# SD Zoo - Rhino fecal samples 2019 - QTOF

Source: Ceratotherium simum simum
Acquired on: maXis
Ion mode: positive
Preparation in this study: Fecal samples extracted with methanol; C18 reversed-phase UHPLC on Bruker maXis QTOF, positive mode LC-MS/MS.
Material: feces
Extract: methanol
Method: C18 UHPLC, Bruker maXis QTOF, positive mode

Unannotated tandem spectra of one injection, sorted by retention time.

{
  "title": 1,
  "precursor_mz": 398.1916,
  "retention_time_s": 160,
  "msms": [[209.0908, 450], [316.1680, 2192], [325.1700, 496], [334.1779, 2861], [335.1807, 1127], [337.1679, 400], [352.1868, 10000], [353.1871, 1813], [354.1864, 524], [398.1942, 3738]]
}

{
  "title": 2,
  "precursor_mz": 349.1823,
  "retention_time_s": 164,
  "msms": [[118.0852, 1130], [123.0442, 923], [137.0207, 522], [158.0705, 734], [160.0382, 826], [190.0558, 493], [213.0535, 493], [213.1028, 442], [220.1300, 562], [226.0988, 499], [315.0924, 751], [333.1111, 729], [349.1812, 10000]]
}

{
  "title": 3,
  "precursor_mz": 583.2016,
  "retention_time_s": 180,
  "msms": [[152.0611, 510], [239.1231, 548], [281.0842, 485], [313.0860, 536], [363.0508, 510], [463.2575, 1084], [558.0168, 706], [583.2007, 10000]]
}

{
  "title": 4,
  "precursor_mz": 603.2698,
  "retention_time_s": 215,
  "msms": [[227.0591, 2323], [245.0692, 3755], [263.0802, 5381], [264.0841, 624], [415.1643, 10000], [416.1679, 2231], [417.1680, 422], [433.1762, 464]]
}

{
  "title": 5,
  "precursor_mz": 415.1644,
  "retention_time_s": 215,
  "msms": [[171.0323, 442], [189.0433, 576], [209.0495, 1404], [227.0593, 6304], [228.0617, 567], [245.0694, 10000], [246.0730, 1024], [263.0805, 7314], [264.0807, 981], [415.1663, 804]]
}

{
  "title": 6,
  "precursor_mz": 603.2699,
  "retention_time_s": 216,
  "msms": [[227.0616, 1338], [245.0705, 4475], [255.1213, 457], [263.0798, 6411], [264.0845, 530], [415.1642, 10000], [416.1697, 2220], [417.1708, 836], [419.1677, 507], [433.1718, 642], [601.2867, 422]]
}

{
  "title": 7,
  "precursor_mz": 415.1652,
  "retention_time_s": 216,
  "msms": [[123.0423, 694], [189.0407, 919], [209.0482, 2693], [225.0898, 681], [227.0598, 5298], [242.0719, 617], [245.0696, 10000], [246.0768, 707], [263.0814, 8208], [264.0874, 1067], [387.0735, 707], [412.2739, 784], [413.2563, 1144], [415.1627, 771]]
}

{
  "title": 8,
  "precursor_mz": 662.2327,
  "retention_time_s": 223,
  "msms": [[267.1021, 2050], [268.1051, 418], [295.0968, 10000], [296.0999, 1897], [313.1075, 1102]]
}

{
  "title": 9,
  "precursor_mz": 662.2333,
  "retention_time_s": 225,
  "msms": [[249.0903, 428], [267.1018, 1978], [268.1042, 520], [295.0963, 10000], [296.1007, 1665], [313.1082, 1154]]
}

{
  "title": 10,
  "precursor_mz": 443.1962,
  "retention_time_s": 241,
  "msms": [[136.0612, 530], [142.0867, 779], [160.0966, 2269], [223.0616, 950], [241.0757, 4431], [259.0865, 10000], [260.0905, 880], [277.0961, 9585], [278.0983, 987], [295.1055, 575], [302.1977, 1669], [372.2390, 660], [441.2489, 542], [443.1993, 1442]]
}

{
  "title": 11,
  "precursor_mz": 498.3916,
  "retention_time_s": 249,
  "msms": [[86.0966, 352], [107.0856, 372], [114.0897, 977], [121.0987, 416], [199.1803, 1768], [216.2076, 723], [237.0888, 436], [285.1004, 490], [295.1512, 382], [309.1636, 527], [439.3520, 974], [495.3112, 392], [496.2857, 372], [498.3914, 10000]]
}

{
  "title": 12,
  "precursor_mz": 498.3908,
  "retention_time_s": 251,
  "msms": [[86.0963, 535], [114.0915, 1793], [140.1461, 550], [145.0993, 390], [161.0618, 356], [199.1800, 1315], [231.1390, 405], [299.1198, 416], [309.1378, 412], [385.3096, 509], [408.1948, 442], [439.3556, 1533], [452.2805, 408], [498.3917, 10000]]
}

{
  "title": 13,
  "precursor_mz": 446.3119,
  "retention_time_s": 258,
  "msms": [[101.0594, 777], [110.0694, 995], [118.0855, 1026], [133.0644, 803], [136.0596, 1356], [142.0846, 2301], [151.1125, 889], [156.0755, 792], [160.0966, 10000], [161.0994, 1092], [260.1850, 3582], [428.3062, 1646], [443.3663, 945], [446.3073, 1412]]
}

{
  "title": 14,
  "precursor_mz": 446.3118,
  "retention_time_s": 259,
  "msms": [[101.0592, 862], [107.0477, 968], [133.0642, 1136], [139.1126, 778], [142.0857, 3687], [143.0885, 601], [160.0951, 10000], [161.0965, 522], [163.1104, 663], [211.1152, 526], [260.1861, 2537], [332.2050, 968], [428.2977, 813], [446.3123, 1516]]
}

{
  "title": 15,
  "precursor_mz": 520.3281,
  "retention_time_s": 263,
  "msms": [[105.0688, 327], [119.0866, 292], [145.1029, 279], [177.1095, 352], [209.0811, 266], [261.1916, 320], [285.1390, 253], [305.1386, 436], [328.0758, 292], [402.2650, 352], [420.2611, 272], [517.2811, 477], [518.3193, 464], [520.3282, 10000]]
}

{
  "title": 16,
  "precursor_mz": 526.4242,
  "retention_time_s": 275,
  "msms": [[86.0966, 150], [114.0916, 390], [140.1431, 164], [199.1811, 1306], [200.1806, 201], [216.2067, 341], [331.0803, 542], [413.3387, 159], [465.3754, 166], [467.3857, 505], [468.3836, 285], [524.3388, 158], [524.4085, 513], [526.4222, 10000]]
}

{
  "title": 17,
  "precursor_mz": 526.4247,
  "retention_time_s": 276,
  "msms": [[86.0963, 411], [114.0900, 931], [123.0412, 377], [198.1948, 203], [199.1818, 654], [209.0802, 272], [216.2078, 536], [331.0840, 1005], [332.0846, 175], [467.3845, 717], [468.3759, 316], [524.3526, 300], [524.4083, 507], [526.4225, 10000]]
}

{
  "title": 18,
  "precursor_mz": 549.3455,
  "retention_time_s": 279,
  "msms": [[154.0874, 422], [181.0827, 433], [255.0660, 417], [277.0920, 449], [299.1761, 5708], [300.1845, 10000], [301.1848, 2111], [341.1027, 449], [424.2599, 2073], [425.2693, 1775], [426.2785, 742], [547.3148, 795], [547.3547, 887], [549.3446, 4458]]
}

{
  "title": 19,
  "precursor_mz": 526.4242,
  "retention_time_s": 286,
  "msms": [[86.0954, 255], [95.0850, 221], [114.0904, 898], [140.1444, 180], [153.0949, 143], [199.1808, 1071], [216.2061, 437], [237.1101, 177], [287.1161, 137], [293.2092, 155], [467.3884, 517], [468.3849, 215], [508.4164, 325], [526.4241, 10000]]
}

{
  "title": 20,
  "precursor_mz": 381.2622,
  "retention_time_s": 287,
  "msms": [[84.0807, 685], [93.0680, 792], [95.0820, 692], [121.1001, 759], [123.0406, 678], [147.1228, 732], [153.0477, 678], [159.1171, 947], [179.0661, 725], [303.0893, 953], [305.1299, 1075], [363.2489, 1914], [379.2037, 712], [381.2607, 10000]]
}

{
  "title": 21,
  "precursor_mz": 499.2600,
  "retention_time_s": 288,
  "msms": [[231.0913, 426], [251.0938, 885], [269.1061, 3728], [287.1173, 5601], [288.1202, 1542], [305.1283, 10000], [306.1301, 1041], [323.1404, 1387], [386.2730, 772], [499.2587, 1327]]
}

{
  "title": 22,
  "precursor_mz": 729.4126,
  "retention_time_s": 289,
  "msms": [[116.0704, 522], [147.0419, 599], [222.1207, 670], [273.1347, 592], [279.0741, 515], [287.1192, 2537], [305.1289, 5435], [306.1353, 637], [323.1407, 895], [385.1277, 509], [401.1008, 592], [499.2586, 10000], [500.2639, 2847], [501.2490, 695]]
}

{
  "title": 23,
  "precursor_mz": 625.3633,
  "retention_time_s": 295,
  "msms": [[477.9895, 502], [540.0090, 1255], [622.0317, 10000], [623.0347, 2144]]
}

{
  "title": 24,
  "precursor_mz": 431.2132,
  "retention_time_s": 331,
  "msms": [[95.0849, 463], [105.0692, 930], [107.0841, 441], [117.0711, 774], [120.0789, 1410], [133.0644, 10000], [134.0667, 1198], [136.0598, 515], [149.1315, 415], [152.1057, 735], [387.2360, 714], [429.2834, 2474]]
}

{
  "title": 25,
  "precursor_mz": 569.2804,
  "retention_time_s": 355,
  "msms": [[123.0429, 780], [138.0663, 390], [149.0957, 376], [163.1489, 414], [179.0659, 381], [235.1299, 399], [251.1233, 509], [293.1282, 395], [325.1586, 423], [326.2175, 414], [434.1826, 409], [567.2634, 961], [567.3179, 494], [569.2819, 10000]]
}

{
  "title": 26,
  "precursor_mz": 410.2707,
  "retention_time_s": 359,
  "msms": [[95.0849, 548], [155.0091, 404], [238.2539, 10000], [239.2583, 1639], [256.2643, 3862], [392.2620, 539], [410.2700, 1271]]
}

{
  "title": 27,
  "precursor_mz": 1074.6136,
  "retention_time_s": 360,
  "msms": [[489.2552, 1975], [588.3248, 2571], [589.3275, 1362], [701.4142, 1573], [702.4078, 1129], [848.4446, 1081], [849.4334, 755], [897.5322, 989], [961.5342, 3508], [962.5418, 1434], [963.5422, 814], [1010.6198, 1271], [1046.6132, 858], [1074.6172, 10000]]
}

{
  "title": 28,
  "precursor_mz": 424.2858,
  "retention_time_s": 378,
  "msms": [[121.1027, 456], [123.0417, 856], [179.0675, 473], [221.1141, 413], [237.1140, 580], [239.0890, 413], [252.2696, 10000], [253.2727, 1204], [254.2860, 434], [270.2830, 2395], [350.2495, 714], [424.2809, 787]]
}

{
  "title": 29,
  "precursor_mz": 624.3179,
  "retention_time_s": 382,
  "msms": [[477.9930, 484], [540.0113, 1193], [622.0338, 10000]]
}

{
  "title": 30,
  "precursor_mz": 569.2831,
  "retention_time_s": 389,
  "msms": [[109.0624, 548], [123.0399, 853], [123.0795, 711], [195.1054, 960], [197.0791, 868], [237.1117, 903], [295.1567, 612], [397.1978, 598], [523.2304, 718], [529.8157, 697], [551.2739, 825], [567.2614, 1038], [569.2822, 10000]]
}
